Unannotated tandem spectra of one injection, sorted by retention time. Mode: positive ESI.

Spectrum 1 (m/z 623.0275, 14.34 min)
'623.033' '100'
'540.006' '77'
'477.988' '35'
'558.014' '28'
'475.994' '23'
'393.971' '18'
'455.989' '14'
'415.970' '13'
'413.976' '13'
'541.008' '13'
'331.951' '8'
'478.991' '5'
'291.938' '5'
'125.992' '5'
'373.965' '4'
'290.928' '4'
'269.936' '4'
'289.945' '4'
'395.967' '4'
'247.930' '4'
'351.966' '3'

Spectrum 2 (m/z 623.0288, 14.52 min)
'623.031' '100'
'540.005' '91'
'477.989' '40'
'558.014' '27'
'393.970' '24'
'455.986' '20'
'475.993' '20'
'331.953' '15'
'413.977' '13'
'415.973' '12'
'541.010' '10'
'457.988' '7'
'351.958' '7'
'290.930' '6'
'289.942' '6'
'353.956' '4'
'269.938' '4'
'391.979' '4'
'329.957' '4'
'311.950' '4'
'333.950' '4'
'395.963' '4'

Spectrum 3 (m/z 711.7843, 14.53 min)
'711.790' '100'
'680.784' '57'
'164.010' '27'
'575.508' '25'
'702.797' '24'
'571.474' '11'
'330.047' '11'
'690.214' '11'
'681.297' '10'
'173.092' '10'
'134.100' '8'
'524.979' '8'
'549.489' '7'
'467.185' '7'
'665.305' '7'
'548.140' '7'
'433.223' '7'
'133.073' '6'
'343.081' '6'
'708.313' '6'
'205.081' '6'
'302.079' '6'
'680.893' '6'
'345.983' '6'
'408.132' '6'
'177.079' '6'
'229.156' '6'
'573.485' '6'

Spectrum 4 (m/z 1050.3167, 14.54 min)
'325.115' '100'
'479.114' '41'
'145.052' '40'
'317.061' '33'
'163.059' '29'
'641.181' '22'
'965.258' '21'
'803.219' '21'
'605.158' '20'
'487.153' '17'
'564.159' '16'
'402.111' '16'
'326.123' '14'
'480.102' '12'
'183.007' '11'
'804.208' '11'
'443.096' '11'
'271.081' '11'
'564.677' '9'
'488.172' '9'
'702.115' '9'
'535.400' '8'
'930.286' '8'
'444.085' '8'
'299.051' '8'
'897.349' '8'
'240.133' '7'
'561.268' '7'

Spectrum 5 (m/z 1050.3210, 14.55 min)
'325.114' '100'
'163.060' '39'
'443.098' '38'
'145.046' '28'
'641.171' '28'
'479.119' '26'
'487.164' '25'
'803.229' '21'
'317.061' '21'
'299.045' '17'
'326.113' '15'
'965.294' '15'
'127.041' '12'
'605.147' '11'
'642.202' '10'
'804.213' '10'
'318.070' '9'
'289.086' '9'
'164.062' '9'
'402.106' '9'
'480.113' '8'
'805.243' '7'
'606.155' '7'
'644.182' '7'
'185.015' '7'
'263.030' '7'
'407.072' '7'
'761.441' '6'

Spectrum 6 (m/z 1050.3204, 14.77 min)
'325.112' '100'
'479.116' '47'
'163.060' '43'
'145.050' '41'
'641.173' '37'
'443.092' '33'
'317.062' '27'
'299.052' '20'
'487.166' '19'
'803.220' '14'
'326.116' '11'
'605.152' '10'
'483.134' '8'
'281.039' '8'
'480.118' '8'
'965.265' '8'
'289.092' '7'
'402.114' '7'
'805.223' '7'
'804.210' '7'
'564.169' '7'
'606.151' '6'
'488.164' '6'
'127.036' '5'
'642.168' '5'
'649.209' '5'
'966.256' '5'
'876.786' '4'

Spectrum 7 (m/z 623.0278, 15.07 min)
'540.005' '100'
'623.031' '99'
'477.988' '39'
'558.016' '35'
'393.970' '25'
'475.993' '24'
'455.987' '18'
'413.976' '15'
'331.954' '14'
'415.971' '14'
'541.005' '9'
'351.962' '9'
'289.942' '8'
'457.981' '8'
'478.984' '6'
'395.967' '5'
'287.946' '5'
'290.927' '5'
'311.949' '5'
'269.939' '5'
'373.968' '4'
'291.942' '4'
'333.947' '4'

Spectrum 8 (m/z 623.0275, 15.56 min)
'540.005' '100'
'623.029' '99'
'477.989' '37'
'558.017' '33'
'475.993' '26'
'393.970' '21'
'455.986' '19'
'413.975' '17'
'415.971' '14'
'331.953' '13'
'541.008' '12'
'351.959' '8'
'289.943' '8'
'329.956' '7'
'457.985' '6'
'287.948' '6'
'478.986' '5'
'353.954' '5'
'290.926' '4'
'269.935' '4'
'373.961' '4'

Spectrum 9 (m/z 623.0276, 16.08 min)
'623.032' '100'
'540.006' '89'
'477.988' '37'
'558.017' '32'
'393.970' '22'
'475.992' '20'
'455.986' '17'
'541.009' '12'
'415.972' '12'
'413.978' '10'
'331.954' '9'
'351.959' '9'
'457.984' '7'
'353.954' '5'
'289.944' '5'
'329.957' '5'
'287.948' '4'
'269.937' '4'
'395.967' '4'
'333.948' '4'
'478.996' '4'
'290.929' '4'

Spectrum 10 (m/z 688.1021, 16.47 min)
'152.055' '100'
'364.061' '40'
'153.056' '16'
'272.073' '11'
'239.133' '10'
'112.053' '9'
'386.048' '8'
'97.033' '8'
'406.041' '8'
'650.218' '8'
'136.065' '7'
'625.051' '7'
'666.775' '7'
'379.157' '7'
'467.747' '7'
'538.988' '7'
'646.703' '7'
'167.083' '7'
'244.121' '7'
'492.166' '7'
'447.020' '6'
'557.173' '6'
'266.938' '6'
'98.983' '6'
'231.081' '6'
'683.508' '6'
'211.144' '6'
'387.140' '6'

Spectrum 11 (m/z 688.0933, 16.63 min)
'152.056' '100'
'364.066' '28'
'153.061' '12'
'213.005' '4'
'598.850' '4'

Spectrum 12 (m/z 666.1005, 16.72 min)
'622.030' '100'
'97.030' '31'
'623.043' '24'
'152.061' '22'
'213.016' '15'
'98.028' '12'
'97.013' '10'
'282.134' '9'
'294.107' '8'
'125.072' '8'
'276.065' '8'
'573.160' '8'
'151.946' '7'
'209.049' '7'
'478.994' '7'
'135.030' '7'
'169.071' '7'
'357.981' '7'
'108.038' '7'
'504.174' '7'
'325.039' '7'
'566.235' '7'
'213.094' '6'
'310.036' '6'
'362.975' '6'
'113.033' '6'
'413.969' '6'
'364.180' '6'

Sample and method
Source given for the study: Colostethus panamansis
Instrument: maXis
Setting: ventral skin
Extract: ethyl acetate
Medium: R2A broth
Dataset: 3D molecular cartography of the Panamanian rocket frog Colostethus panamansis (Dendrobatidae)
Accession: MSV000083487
